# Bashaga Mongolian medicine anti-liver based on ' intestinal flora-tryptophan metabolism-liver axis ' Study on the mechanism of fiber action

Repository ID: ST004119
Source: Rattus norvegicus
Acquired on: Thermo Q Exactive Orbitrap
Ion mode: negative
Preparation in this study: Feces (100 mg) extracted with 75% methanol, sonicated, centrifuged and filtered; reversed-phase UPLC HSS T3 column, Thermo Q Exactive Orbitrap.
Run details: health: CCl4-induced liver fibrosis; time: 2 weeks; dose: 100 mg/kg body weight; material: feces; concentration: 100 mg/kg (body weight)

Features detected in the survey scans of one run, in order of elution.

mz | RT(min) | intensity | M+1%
419.2799 | 7.01 | 4.1e4 | -
326.9029 | 7.01 | 3.4e4 | -
239.9031 | 7.05 | 4.0e5 | -
149.9119 | 7.05 | 3.9e5 | -
207.9178 | 7.05 | 3.5e5 | -
102.9473 | 7.05 | 3.0e5 | -
222.8292 | 7.05 | 2.9e5 | -
180.9180 | 7.05 | 2.7e5 | -
587.3219 | 7.05 | 2.4e5 | -
537.3247 | 7.05 | 2.3e5 | 22
323.2224 | 7.05 | 1.9e5 | -
240.9015 | 7.05 | 1.9e5 | -
509.2945 | 7.05 | 1.7e5 | -
487.3063 | 7.05 | 1.6e5 | 31
324.8458 | 7.05 | 1.5e5 | -
517.3163 | 7.05 | 1.4e5 | -
343.2485 | 7.05 | 1.3e5 | -
247.8919 | 7.05 | 1.2e5 | -
568.2184 | 7.05 | 9.8e4 | -
176.8359 | 7.05 | 9.2e4 | -
213.8824 | 7.05 | 9.1e4 | -
537.3787 | 7.05 | 8.6e4 | -
207.8360 | 7.05 | 8.3e4 | -
541.3198 | 7.05 | 7.8e4 | -
431.3161 | 7.05 | 7.2e4 | -
443.2800 | 7.05 | 7.2e4 | -
205.8389 | 7.05 | 7.1e4 | -
308.8636 | 7.05 | 6.6e4 | -
123.9006 | 7.05 | 6.6e4 | -
244.8963 | 7.05 | 5.7e4 | -
258.9155 | 7.05 | 5.4e4 | -
176.0342 | 7.05 | 5.3e4 | -
325.8536 | 7.05 | 5.3e4 | -
232.8581 | 7.05 | 4.9e4 | -
525.3791 | 7.05 | 4.6e4 | -
269.2120 | 7.05 | 4.4e4 | -
215.8678 | 7.05 | 4.3e4 | -
249.8915 | 7.05 | 4.1e4 | -
148.9176 | 7.05 | 3.8e4 | -
251.8455 | 7.05 | 3.6e4 | -
